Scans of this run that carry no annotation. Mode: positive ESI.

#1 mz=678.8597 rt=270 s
1. 163.0570		12
2. 201.1189		15
3. 263.1345		51
4. 264.1377		14
5. 337.2534		19
6. 389.2524		14
7. 417.2521		15
8. 462.2653		100
9. 463.2663		49
10. 464.2736		17
11. 480.2727		73
12. 481.2819		23
13. 498.2849		55
14. 499.2982		13

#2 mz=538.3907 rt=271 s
1. 129.1017		15
2. 130.0849		17
3. 147.1130		42
4. 148.0040		100
5. 319.2418		17
6. 337.2517		31
7. 338.2537		14
8. 483.3549		65
9. 484.3593		27
10. 501.3659		35
11. 502.2569		19
12. 519.3755		20
13. 520.3849		13
14. 538.3908		39

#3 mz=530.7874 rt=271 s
1. 126.0231		27
2. 335.2344		16
3. 337.2522		18
4. 355.2601		21
5. 460.2509		15
6. 462.2636		56
7. 463.2595		13
8. 478.2602		23
9. 479.2631		14
10. 480.2758		100
11. 481.2772		14
12. 496.2697		49
13. 497.2763		16
14. 498.2855		18

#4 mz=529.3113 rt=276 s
1. 86.0979		29
2. 172.0712		34
3. 185.1636		16
4. 199.1789		100
5. 200.1819		18
6. 227.1733		25
7. 275.1164		16
8. 285.1530		22
9. 303.1102		37
10. 326.1814		38
11. 416.1944		28
12. 478.2611		20
13. 496.2712		22
14. 520.2594		22

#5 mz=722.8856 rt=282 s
1. 86.0991		17
2. 129.1036		22
3. 187.0706		88
4. 254.1468		13
5. 260.1951		18
6. 272.1578		39
7. 300.1547		100
8. 301.1572		20
9. 375.2191		20
10. 450.2361		17
11. 573.3126		57
12. 573.8086		42
13. 574.3168		16
14. 722.8893		41

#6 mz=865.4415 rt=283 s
1. 181.0926		20
2. 256.1265		24
3. 280.1605		14
4. 295.1412		12
5. 337.2499		19
6. 436.2171		71
7. 437.2155		19
8. 454.2308		39
9. 462.2627		27
10. 498.2975		16
11. 535.2854		100
12. 536.2855		31
13. 553.2946		26
14. 592.3071		11

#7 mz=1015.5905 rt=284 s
1. 337.2472		16
2. 462.2643		100
3. 463.2715		30
4. 464.2686		16
5. 480.2768		66
6. 481.2787		23
7. 482.2807		11
8. 498.2841		65
9. 499.2902		15
10. 500.2930		7
11. 516.2966		33
12. 518.2892		5
13. 538.2748		9
14. 539.2911		4

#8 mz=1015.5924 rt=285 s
1. 209.1336		3
2. 337.2487		6
3. 338.2547		4
4. 462.2641		100
5. 463.2707		24
6. 464.2739		16
7. 480.2740		58
8. 481.2777		30
9. 482.2867		8
10. 498.2867		58
11. 499.2926		15
12. 500.2842		5
13. 516.2976		20
14. 517.2948		12

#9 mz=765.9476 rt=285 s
1. 229.1558		9
2. 295.1630		7
3. 462.2664		100
4. 463.2679		23
5. 464.2759		29
6. 465.2688		13
7. 480.2740		67
8. 481.2766		18
9. 482.2791		8
10. 498.2911		55
11. 499.2854		19
12. 500.2931		10
13. 516.2992		41
14. 517.3077		11

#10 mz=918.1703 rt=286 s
1. 462.2646		100
2. 463.2685		32
3. 464.2803		19
4. 465.2808		17
5. 480.2776		70
6. 481.2763		42
7. 498.2922		69
8. 516.2961		33
9. 517.3051		24
10. 533.3184		23
11. 538.2863		18
12. 746.0781		17
13. 746.4120		53
14. 746.7460		19

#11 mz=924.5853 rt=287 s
1. 337.2499		9
2. 462.2656		78
3. 463.2686		20
4. 464.2751		12
5. 480.2760		58
6. 481.2790		17
7. 482.2813		7
8. 498.2873		23
9. 499.2930		9
10. 500.2903		5
11. 516.3027		20
12. 517.3025		5
13. 922.0135		100
14. 923.0189		25

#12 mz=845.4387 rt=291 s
1. 219.1335		14
2. 220.1337		7
3. 333.2689		8
4. 347.1877		12
5. 462.2653		70
6. 463.2672		14
7. 480.2737		68
8. 481.2800		15
9. 498.2862		100
10. 499.2868		18
11. 500.3048		9
12. 516.3004		75
13. 517.3039		23
14. 688.3607		14

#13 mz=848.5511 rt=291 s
1. 219.1321		5
2. 333.2626		5
3. 337.2480		13
4. 462.2647		100
5. 463.2677		36
6. 464.2747		13
7. 480.2757		51
8. 481.2774		13
9. 482.2791		6
10. 498.2846		24
11. 499.2941		5
12. 516.2968		12
13. 517.2999		3
14. 808.0126		5

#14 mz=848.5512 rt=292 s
1. 129.0998		7
2. 219.1251		9
3. 261.1246		7
4. 337.2500		13
5. 462.2656		100
6. 463.2668		22
7. 464.2759		23
8. 480.2758		28
9. 481.2843		16
10. 498.2849		18
11. 499.2940		9
12. 516.2978		11
13. 518.3074		8
14. 807.9946		7

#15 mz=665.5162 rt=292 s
1. 86.0989		12
2. 109.0982		7
3. 197.1519		8
4. 211.1516		9
5. 230.1527		8
6. 261.2178		17
7. 279.2307		100
8. 280.2319		25
9. 297.2408		53
10. 298.2421		10
11. 315.2450		9
12. 355.2359		12
13. 633.1746		27
14. 634.1769		16

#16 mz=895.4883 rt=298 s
1. 173.1234		24
2. 201.1228		13
3. 219.1313		6
4. 373.2755		8
5. 462.2602		12
6. 466.3083		20
7. 467.3203		6
8. 480.2757		10
9. 483.3399		6
10. 484.3391		7
11. 485.3506		6
12. 488.2970		100
13. 489.2985		18
14. 541.2595		6

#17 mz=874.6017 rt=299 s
1. 337.2550		20
2. 355.2618		24
3. 356.2679		12
4. 373.2715		21
5. 412.2837		100
6. 413.2824		33
7. 430.2929		93
8. 431.2934		37
9. 448.3001		32
10. 449.3138		17
11. 462.2671		16
12. 466.1924		12
13. 466.3119		38
14. 480.2711		13

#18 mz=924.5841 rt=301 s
1. 129.1037		5
2. 159.0910		3
3. 462.2649		26
4. 463.2711		11
5. 464.2746		5
6. 480.2776		26
7. 481.2825		9
8. 482.2808		4
9. 498.2865		24
10. 499.2930		8
11. 516.2913		5
12. 520.2731		3
13. 922.0081		100
14. 923.0159		21

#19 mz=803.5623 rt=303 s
1. 86.0955		5
2. 201.1214		6
3. 243.1370		6
4. 323.2376		10
5. 341.2002		5
6. 341.2461		100
7. 342.2449		20
8. 355.2661		23
9. 356.2582		8
10. 359.2576		66
11. 360.2590		22
12. 361.2622		6
13. 373.2699		21
14. 393.2224		10

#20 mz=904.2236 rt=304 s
1. 229.1547		19
2. 375.2815		15
3. 462.2625		17
4. 462.3248		15
5. 464.2743		17
6. 480.2722		29
7. 480.3276		100
8. 481.3380		18
9. 482.2843		19
10. 496.2665		16
11. 497.3572		35
12. 498.2852		93
13. 499.2927		32
14. 500.2907		16

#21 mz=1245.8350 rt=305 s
1. 389.2679		3
2. 424.3034		8
3. 425.3086		8
4. 426.3069		4
5. 429.2591		49
6. 430.2641		14
7. 431.2725		15
8. 447.2700		14
9. 448.2707		5
10. 835.5332		100
11. 836.5354		55
12. 837.5460		37
13. 838.5505		14
14. 839.5512		3

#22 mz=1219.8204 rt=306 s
1. 335.2363		5
2. 353.2466		32
3. 354.2492		7
4. 371.2574		15
5. 373.2733		13
6. 389.2679		76
7. 390.2715		18
8. 407.2779		13
9. 795.5446		10
10. 796.5459		5
11. 813.5521		100
12. 814.5574		50
13. 815.5620		18
14. 816.5693		4

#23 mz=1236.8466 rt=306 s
1. 353.2456		6
2. 389.2672		12
3. 390.2698		3
4. 407.2775		6
5. 424.3043		100
6. 425.3076		24
7. 426.3107		4
8. 813.5505		32
9. 814.5546		15
10. 815.5602		4
11. 830.5772		28
12. 831.5795		14
13. 832.5848		4
14. 835.5329		8

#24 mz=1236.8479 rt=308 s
1. 353.2452		4
2. 371.2619		6
3. 389.2684		17
4. 390.2707		5
5. 407.2773		7
6. 424.3042		100
7. 425.3071		18
8. 429.2578		9
9. 813.5504		24
10. 814.5546		11
11. 815.5485		5
12. 830.5784		20
13. 831.5909		8
14. 835.5300		10

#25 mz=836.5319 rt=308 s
1. 353.2443		5
2. 354.2505		4
3. 355.2634		6
4. 373.2691		5
5. 389.2693		6
6. 390.2689		5
7. 425.3106		4
8. 427.2512		4
9. 429.2587		100
10. 430.2620		24
11. 431.2716		34
12. 432.2703		6
13. 447.2699		23
14. 448.2761		6

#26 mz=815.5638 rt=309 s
1. 271.1676		7
2. 335.2360		10
3. 337.2509		14
4. 353.2457		40
5. 354.2499		9
6. 355.2607		97
7. 356.2646		20
8. 371.2549		21
9. 373.2710		100
10. 374.2748		21
11. 389.2657		19
12. 390.2730		6
13. 391.2803		40
14. 392.2874		8

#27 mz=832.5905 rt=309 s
1. 335.2321		22
2. 353.2454		100
3. 354.2500		25
4. 355.2601		34
5. 371.2546		48
6. 373.2719		68
7. 374.2782		14
8. 389.2654		93
9. 391.2835		43
10. 407.2775		21
11. 424.3031		45
12. 425.3080		14
13. 426.3179		20
14. 429.2576		22

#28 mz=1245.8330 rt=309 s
1. 391.2807		16
2. 424.2983		10
3. 426.3177		89
4. 427.3232		40
5. 431.2774		52
6. 817.5771		20
7. 818.5905		11
8. 835.5369		19
9. 836.5450		17
10. 837.4856		11
11. 837.5486		100
12. 838.5526		44
13. 839.5623		78
14. 840.5656		32

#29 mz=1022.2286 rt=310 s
1. 355.2612		9
2. 373.2715		51
3. 374.2768		13
4. 391.2818		100
5. 392.2851		26
6. 393.2891		3
7. 817.5806		64
8. 818.5834		33
9. 819.5895		10
10. 820.5915		3

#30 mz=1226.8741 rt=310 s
1. 355.2607		2
2. 373.2714		16
3. 374.2751		3
4. 391.2817		39
5. 392.2849		9
6. 815.5627		5
7. 816.5753		3
8. 817.5800		100
9. 818.5839		54
10. 819.5872		15
11. 820.5916		3

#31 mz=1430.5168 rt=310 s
1. 373.2715		5
2. 391.2814		11
3. 392.2856		3
4. 815.5739		2
5. 817.5804		100
6. 818.5831		54
7. 819.5879		15
8. 820.5903		4

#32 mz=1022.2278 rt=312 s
1. 355.2618		8
2. 373.2723		44
3. 374.2758		11
4. 391.2821		100
5. 392.2846		24
6. 393.2891		7
7. 613.2803		3
8. 618.1537		9
9. 799.5633		4
10. 817.5828		54
11. 818.5865		29
12. 819.5936		10
13. 820.5900		3

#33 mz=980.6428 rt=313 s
1. 182.0804		14
2. 337.2501		30
3. 338.2546		11
4. 355.2596		11
5. 518.3239		100
6. 519.3270		23
7. 536.3369		88
8. 537.3368		48
9. 538.3287		10
10. 554.3452		63
11. 555.3396		10
12. 572.3544		100
13. 573.3635		18
14. 574.3693		12

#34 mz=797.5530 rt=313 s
1. 201.1185		7
2. 211.1458		11
3. 228.1042		6
4. 336.2430		8
5. 353.2447		80
6. 354.2517		15
7. 355.2617		17
8. 356.2672		13
9. 371.2571		100
10. 372.2585		16
11. 373.2683		18
12. 374.2795		8
13. 390.2662		6
14. 392.2876		11

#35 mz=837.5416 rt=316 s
1. 129.1031		3
2. 429.2593		100
3. 430.2602		29
4. 431.2716		15
5. 432.2706		2

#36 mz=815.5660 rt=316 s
1. 102.0518		9
2. 120.0805		12
3. 214.1536		10
4. 271.1666		9
5. 353.2452		78
6. 354.2491		32
7. 355.2586		42
8. 371.2563		100
9. 372.2601		31
10. 373.2718		39
11. 389.2670		25
12. 391.2840		18
13. 407.2366		11
14. 407.2755		15

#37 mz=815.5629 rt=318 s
1. 159.1181		9
2. 245.1489		9
3. 353.2459		95
4. 354.2485		18
5. 355.2597		11
6. 371.2556		100
7. 372.2579		30
8. 373.2677		11
9. 389.2643		52
10. 390.2649		19
11. 407.2388		18
12. 407.2757		48
13. 408.2797		11
14. 409.2234		10

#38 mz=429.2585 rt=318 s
1. 127.0737		6
2. 131.0885		8
3. 145.1069		7
4. 148.1181		10
5. 159.0941		8
6. 161.1290		18
7. 174.0295		6
8. 181.0843		7
9. 187.1493		8
10. 199.1453		10
11. 212.1474		6
12. 237.1586		6
13. 239.1819		8
14. 429.2588		100

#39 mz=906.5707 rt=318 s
1. 87.0998		4
2. 215.1397		3
3. 405.1687		3
4. 427.3162		4
5. 462.2578		5
6. 464.2801		100
7. 465.2863		17
8. 466.2769		11
9. 480.2747		5
10. 481.2922		4
11. 482.2899		16
12. 483.3006		4
13. 500.3039		6
14. 501.3152		6

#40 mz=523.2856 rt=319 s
1. 130.0477		10
2. 147.1182		7
3. 148.0039		100
4. 149.0014		7
5. 150.0011		7
6. 361.2467		8
7. 362.2531		7
8. 429.2590		10
9. 473.3361		6
10. 485.2590		7
11. 486.2601		55
12. 487.2676		13
13. 488.2691		7
14. 504.2694		10

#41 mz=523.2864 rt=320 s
1. 106.0716		3
2. 111.0885		3
3. 148.0043		100
4. 150.0017		8
5. 161.1306		4
6. 227.1038		4
7. 361.2469		5
8. 362.2487		5
9. 393.8494		3
10. 396.2510		5
11. 397.2660		6
12. 486.2612		39
13. 487.2672		13
14. 504.2734		7

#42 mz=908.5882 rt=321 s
1. 373.2694		8
2. 431.2675		3
3. 464.2810		100
4. 465.2851		28
5. 466.2861		6
6. 480.2801		5
7. 482.2901		34
8. 483.3004		5
9. 484.2902		6
10. 496.2780		6
11. 497.2831		5
12. 500.3014		24
13. 501.3090		10
14. 504.3100		4

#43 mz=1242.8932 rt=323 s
1. 355.2611		3
2. 373.2705		11
3. 374.2740		3
4. 426.3185		62
5. 427.3223		16
6. 428.3254		3
7. 799.5693		4
8. 817.5806		100
9. 818.5837		53
10. 819.5867		14
11. 834.6066		55
12. 835.6100		28
13. 836.6126		8
14. 839.5623		9

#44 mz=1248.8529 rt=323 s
1. 426.3184		25
2. 427.3214		21
3. 428.3254		8
4. 431.2740		29
5. 432.2787		8
6. 817.5809		13
7. 818.5844		34
8. 819.5869		29
9. 820.5913		9
10. 835.6120		15
11. 836.6122		15
12. 839.5632		100
13. 840.5665		56
14. 841.5702		16

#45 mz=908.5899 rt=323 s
1. 355.2589		4
2. 373.2674		4
3. 462.2601		4
4. 464.2801		100
5. 465.2834		23
6. 466.2788		8
7. 480.2657		5
8. 482.2905		26
9. 483.2970		8
10. 498.3386		16
11. 499.3454		4
12. 500.3028		36
13. 501.3013		6
14. 502.2986		4

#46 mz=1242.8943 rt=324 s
1. 355.2594		3
2. 373.2697		9
3. 426.3175		60
4. 427.3206		16
5. 428.3239		2
6. 799.5689		3
7. 817.5789		100
8. 818.5823		57
9. 819.5855		15
10. 820.5877		2
11. 834.6051		68
12. 835.6085		36
13. 836.6115		10
14. 839.5610		7

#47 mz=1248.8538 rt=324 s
1. 373.2698		8
2. 426.3179		25
3. 427.3212		23
4. 428.3230		8
5. 431.2731		27
6. 817.5781		16
7. 818.5818		38
8. 819.5853		33
9. 820.5872		11
10. 835.6085		19
11. 836.6119		17
12. 839.5606		100
13. 840.5638		56
14. 841.5666		15

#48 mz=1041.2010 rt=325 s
1. 246.1571		23
2. 373.2725		43
3. 374.2777		18
4. 488.2606		51
5. 632.4097		35
6. 632.9120		29
7. 633.4157		18
8. 817.5786		100
9. 818.5835		34
10. 836.5490		43
11. 837.0518		22
12. 837.5570		21
13. 855.5253		79
14. 856.5212		43

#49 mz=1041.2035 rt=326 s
1. 175.1201		23
2. 355.2642		29
3. 373.2678		31
4. 488.2606		36
5. 559.2996		32
6. 632.3914		27
7. 632.9067		31
8. 817.5850		77
9. 818.5891		45
10. 836.5450		64
11. 837.0478		20
12. 837.5569		24
13. 855.5279		100
14. 856.5330		50

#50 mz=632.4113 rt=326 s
1. 245.1576		6
2. 247.1676		5
3. 337.2468		5
4. 355.2594		100
5. 356.2654		23
6. 357.2470		6
7. 373.2701		62
8. 374.2705		21
9. 375.2852		5
10. 431.2753		14
11. 437.2765		8
12. 447.2341		5
13. 465.2496		19
14. 623.9077		4

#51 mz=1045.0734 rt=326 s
1. 246.1506		20
2. 355.2574		37
3. 373.2727		75
4. 391.2818		21
5. 488.2547		69
6. 559.2919		30
7. 632.4150		26
8. 817.5789		100
9. 818.5839		58
10. 837.0504		32
11. 855.5235		33
12. 856.5326		31
13. 870.4926		49
14. 871.4892		23

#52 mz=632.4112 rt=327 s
1. 245.1546		5
2. 337.2524		4
3. 355.2621		100
4. 356.2637		34
5. 357.2678		4
6. 373.2722		35
7. 374.2714		12
8. 431.2243		3
9. 431.2698		10
10. 432.2754		4
11. 447.2402		4
12. 465.2465		8
13. 480.2052		4
14. 623.4130		4

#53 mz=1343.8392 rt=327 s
1. 373.2752		3
2. 431.2662		3
3. 464.2807		3
4. 522.2879		5
5. 523.2892		3
6. 817.5827		4
7. 818.5706		3
8. 839.4416		3
9. 839.5662		100
10. 840.5662		60
11. 841.5727		14
12. 842.5771		4
13. 930.5784		3
14. 931.5708		4

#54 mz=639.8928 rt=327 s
1. 123.0558		4
2. 147.1153		5
3. 177.0567		6
4. 191.1122		4
5. 233.0764		6
6. 245.1541		5
7. 259.0831		4
8. 355.2600		100
9. 356.2619		18
10. 373.2705		39
11. 374.2725		15
12. 381.1372		4
13. 463.2125		5
14. 483.2330		4

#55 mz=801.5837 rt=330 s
1. 159.1157		3
2. 235.1094		2
3. 245.1513		7
4. 279.2307		5
5. 337.2553		6
6. 355.2603		100
7. 356.2647		24
8. 357.2714		7
9. 359.1827		2
10. 373.2709		43
11. 374.2744		12
12. 389.2694		3
13. 391.2418		4
14. 391.2852		2

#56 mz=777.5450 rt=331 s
1. 132.0522		3
2. 198.1270		3
3. 213.0858		3
4. 225.1188		4
5. 245.1364		4
6. 246.0679		3
7. 277.2154		3
8. 314.1515		3
9. 331.2760		3
10. 355.2608		4
11. 367.2504		10
12. 369.2597		100
13. 370.2602		14
14. 431.2839		3

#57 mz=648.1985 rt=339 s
1. 232.0892		6
2. 415.3147		4
3. 416.3119		7
4. 473.3201		9
5. 474.3260		8
6. 589.1909		8
7. 617.1790		14
8. 618.1794		9
9. 619.1832		5
10. 631.1729		5
11. 633.1857		16
12. 634.1761		7
13. 646.2065		6
14. 648.1966		100

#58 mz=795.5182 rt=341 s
1. 213.1604		3
2. 227.0806		2
3. 283.1572		3
4. 397.2048		11
5. 398.2009		4
6. 399.1709		2
7. 399.2082		3
8. 407.1974		2
9. 409.2530		100
10. 410.1883		3
11. 410.2555		25
12. 455.2429		2
13. 458.2597		2
14. 528.2402		3

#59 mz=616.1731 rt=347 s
1. 498.1506		2
2. 555.1656		3
3. 556.1688		1
4. 557.1606		41
5. 558.1642		16
6. 559.1663		3
7. 614.1796		6
8. 616.1741		100

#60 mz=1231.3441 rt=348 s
1. 337.2338		3
2. 359.2059		2
3. 409.2506		3
4. 571.1749		3
5. 613.1670		3
6. 614.1763		2
7. 615.0935		3
8. 615.1634		34
9. 616.0681		3
10. 616.1738		38
11. 617.1816		18
12. 618.1823		3
13. 1229.3530		12
14. 1231.3444		100

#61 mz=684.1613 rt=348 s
1. 151.0708		15
2. 337.2298		26
3. 350.1513		14
4. 371.1749		16
5. 521.1348		67
6. 522.1440		31
7. 539.1494		15
8. 579.1369		13
9. 594.1687		63
10. 595.1621		29
11. 612.1758		21
12. 638.1564		34
13. 656.1680		100
14. 657.1689		25

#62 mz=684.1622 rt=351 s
1. 498.1506		8
2. 521.1360		83
3. 522.1412		21
4. 539.1509		9
5. 579.1385		9
6. 594.1664		85
7. 595.1687		24
8. 596.1677		8
9. 612.1781		19
10. 622.0283		11
11. 638.1544		36
12. 639.1785		7
13. 656.1680		100
14. 657.1708		41

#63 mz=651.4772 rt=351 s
1. 335.2173		8
2. 337.1507		3
3. 337.2337		100
4. 338.2354		17
5. 339.2346		3
6. 473.3189		6
7. 555.1743		3
8. 561.2589		3
9. 614.1807		23
10. 616.1724		5
11. 617.1906		2
12. 648.1066		2
13. 648.1450		2

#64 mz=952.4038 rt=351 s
1. 120.0828		8
2. 189.1073		5
3. 263.1447		6
4. 594.1614		10
5. 616.1732		81
6. 617.1811		27
7. 638.1721		11
8. 639.1544		10
9. 654.1575		13
10. 656.0880		6
11. 656.1672		100
12. 657.1731		39
13. 658.1913		6
14. 952.4123		12

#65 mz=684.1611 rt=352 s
1. 498.1469		14
2. 521.1363		100
3. 522.1424		42
4. 535.1546		10
5. 539.1478		17
6. 579.1390		18
7. 594.1674		79
8. 595.1661		44
9. 612.1778		17
10. 622.0279		12
11. 638.1592		28
12. 639.1531		15
13. 656.1667		69
14. 657.1739		30

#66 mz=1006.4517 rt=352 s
1. 614.1772		6
2. 615.1806		4
3. 616.1735		100
4. 617.1774		38
5. 618.1885		11
6. 634.1852		2

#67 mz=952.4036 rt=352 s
1. 157.1412		13
2. 492.7469		7
3. 614.1767		8
4. 615.1689		10
5. 616.1100		8
6. 616.1698		100
7. 617.1740		36
8. 618.1819		11
9. 654.1606		8
10. 656.1712		56
11. 657.1700		28
12. 678.1499		13
13. 729.1368		8
14. 952.3973		9

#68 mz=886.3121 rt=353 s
1. 102.0536		5
2. 120.0863		4
3. 187.0749		6
4. 244.1315		5
5. 339.2905		4
6. 373.1324		5
7. 497.2762		4
8. 499.3081		5
9. 614.1733		11
10. 616.1807		100
11. 616.6519		5
12. 617.1736		23
13. 618.1705		6
14. 666.9438		4

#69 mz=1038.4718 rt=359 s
1. 143.1211		3
2. 445.2757		3
3. 453.3009		3
4. 559.3199		3
5. 614.1658		10
6. 615.1776		5
7. 616.0703		3
8. 616.1738		100
9. 617.1744		52
10. 618.1769		9
11. 619.1484		3
12. 619.1870		3
13. 635.1919		3
14. 696.3798		3

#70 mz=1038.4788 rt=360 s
1. 104.1047		4
2. 136.0752		5
3. 139.0865		4
4. 190.0496		5
5. 204.0870		6
6. 368.2131		4
7. 579.1168		4
8. 614.1760		8
9. 615.1766		5
10. 616.1781		100
11. 616.5544		4
12. 617.1813		56
13. 618.1739		14
14. 620.1612		5

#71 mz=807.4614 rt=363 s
1. 95.0861		3
2. 393.2603		10
3. 394.2527		2
4. 437.1903		100
5. 438.1947		30
6. 439.1984		4

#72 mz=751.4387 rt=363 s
1. 104.1075		3
2. 119.0860		8
3. 231.0744		3
4. 326.0443		3
5. 327.1938		4
6. 343.2409		3
7. 348.2055		3
8. 393.2523		3
9. 393.3031		4
10. 419.1280		3
11. 437.1915		100
12. 438.1931		24
13. 439.1920		12
14. 540.2484		4

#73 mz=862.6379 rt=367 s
1. 369.2773		52
2. 370.2812		14
3. 387.2872		100
4. 388.2904		26
5. 389.2942		5
6. 405.2967		20
7. 406.3012		5
8. 423.3076		8
9. 437.1908		9
10. 438.1962		4
11. 440.3350		37
12. 441.3366		8
13. 445.2908		18
14. 845.6113		4

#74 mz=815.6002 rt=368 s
1. 259.1665		3
2. 337.2511		8
3. 357.2801		8
4. 358.2798		4
5. 369.2770		100
6. 370.2804		25
7. 371.2827		5
8. 387.2880		62
9. 388.2909		16
10. 389.2946		3
11. 391.2493		3
12. 393.2579		14
13. 394.2635		3
14. 405.2930		4

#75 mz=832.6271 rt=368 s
1. 369.2760		72
2. 370.2782		20
3. 387.2876		100
4. 388.2899		24
5. 389.2952		4
6. 405.2983		17
7. 406.3001		4
8. 407.2385		22
9. 408.2424		9
10. 423.3094		7
11. 437.1874		5
12. 440.3357		24
13. 441.3370		5
14. 445.2916		6

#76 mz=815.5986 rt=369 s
1. 159.0949		6
2. 227.1467		6
3. 227.1748		6
4. 261.1938		7
5. 319.2432		8
6. 357.2762		22
7. 369.2759		100
8. 370.2774		32
9. 371.2870		7
10. 387.2856		63
11. 388.2924		29
12. 391.2620		7
13. 393.2593		93
14. 394.2658		7

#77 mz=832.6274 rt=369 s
1. 369.2785		58
2. 370.2782		15
3. 371.2824		8
4. 387.2890		86
5. 388.2893		18
6. 405.3008		19
7. 406.2943		6
8. 407.2394		100
9. 408.2385		41
10. 409.2456		9
11. 437.1906		9
12. 438.2140		6
13. 440.3327		34
14. 445.2922		13

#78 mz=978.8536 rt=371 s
1. 175.1191		27
2. 246.1545		27
3. 257.1248		8
4. 317.1899		17
5. 328.2011		11
6. 356.1922		39
7. 431.2369		30
8. 432.2363		10
9. 488.2526		100
10. 489.2585		30
11. 559.2950		30
12. 672.3801		14
13. 801.4242		13
14. 914.5224		11

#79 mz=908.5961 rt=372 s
1. 104.1081		11
2. 177.1163		2
3. 457.2292		11
4. 458.2374		7
5. 516.3042		100
6. 517.3083		21
7. 518.3167		10

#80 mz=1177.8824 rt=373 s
1. 339.2682		3
2. 357.2761		100
3. 358.2793		29
4. 359.2828		3
5. 375.2871		49
6. 376.2898		14
7. 377.2932		2
8. 393.2966		5
9. 767.5793		7
10. 768.5890		4
11. 785.5906		69
12. 786.5942		36
13. 787.5982		10

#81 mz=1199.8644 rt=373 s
1. 410.3263		2
2. 415.2797		100
3. 416.2846		23
4. 417.2848		3
5. 433.2906		17
6. 434.2970		3
7. 807.5731		77
8. 808.5767		45
9. 809.5782		12

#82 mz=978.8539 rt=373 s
1. 175.1189		23
2. 246.1565		39
3. 317.1859		31
4. 356.1923		33
5. 431.2321		50
6. 432.2400		13
7. 488.2557		100
8. 489.2522		24
9. 490.2630		10
10. 559.2916		58
11. 586.3137		16
12. 672.3815		24
13. 801.4180		20
14. 802.4280		10

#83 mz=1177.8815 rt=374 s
1. 357.2783		100
2. 358.2767		22
3. 359.2877		4
4. 375.2437		4
5. 375.2886		50
6. 376.2887		11
7. 393.2637		4
8. 393.2981		6
9. 473.2341		5
10. 767.5806		5
11. 768.5720		5
12. 785.5910		41
13. 786.5960		27
14. 787.6057		8

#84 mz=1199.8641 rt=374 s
1. 169.0702		4
2. 413.1972		5
3. 415.2810		100
4. 416.2862		39
5. 417.2841		5
6. 419.2935		4
7. 433.2993		15
8. 434.2902		4
9. 665.2630		5
10. 804.5856		5
11. 807.5763		41
12. 808.5745		27
13. 809.6016		8
14. 810.6082		5

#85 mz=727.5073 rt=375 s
1. 110.0719		8
2. 137.0842		7
3. 167.0791		7
4. 173.1231		10
5. 197.1352		11
6. 200.0929		7
7. 207.1038		6
8. 278.1247		7
9. 331.1897		10
10. 335.2173		100
11. 336.2188		27
12. 346.2185		6
13. 387.2044		7
14. 660.1344		7

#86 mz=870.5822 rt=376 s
1. 95.0891		5
2. 101.0739		5
3. 151.1130		5
4. 159.0840		5
5. 188.0670		4
6. 301.1537		4
7. 303.1923		5
8. 315.1310		4
9. 337.2706		100
10. 338.2729		19
11. 339.2686		5
12. 427.1049		4
13. 478.2943		18
14. 479.2962		8

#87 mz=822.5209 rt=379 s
1. 104.1026		5
2. 105.1063		5
3. 135.0072		6
4. 146.9818		8
5. 184.0765		12
6. 337.2646		9
7. 445.2224		5
8. 483.2477		40
9. 484.2416		8
10. 485.2460		5
11. 504.3025		6
12. 505.3020		7
13. 542.3210		100
14. 543.3214		30

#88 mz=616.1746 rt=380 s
1. 140.0680		8
2. 148.0058		8
3. 188.0777		7
4. 313.2697		13
5. 337.1055		29
6. 462.2651		17
7. 463.2629		8
8. 481.2896		7
9. 498.2855		9
10. 543.1464		7
11. 557.1618		52
12. 558.1599		20
13. 614.1839		13
14. 616.1749		100

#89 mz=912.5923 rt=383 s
1. 104.1064		12
2. 483.2437		17
3. 484.2459		4
4. 520.3369		2
5. 542.3176		100
6. 543.3202		24
7. 544.3248		4

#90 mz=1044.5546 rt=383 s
1. 246.1585		3
2. 317.1939		3
3. 488.2522		6
4. 520.3364		100
5. 521.3394		25
6. 522.3383		4
7. 542.3195		19
8. 543.3181		8
9. 544.3295		4
10. 559.3127		3
11. 672.3677		3
12. 1040.6774		8
13. 1041.6791		5
14. 1042.6825		3

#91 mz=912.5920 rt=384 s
1. 104.1073		18
2. 483.2471		15
3. 484.2484		4
4. 542.3196		100
5. 543.3232		24
6. 544.3321		7
7. 545.3272		3
8. 566.3190		3

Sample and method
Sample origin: Mus musculus
Mass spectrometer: maXis 4G
Material: ileum
Treatment: vehicle
Extract: methanol-water (7:3)
Data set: Bile acids gavage experiment
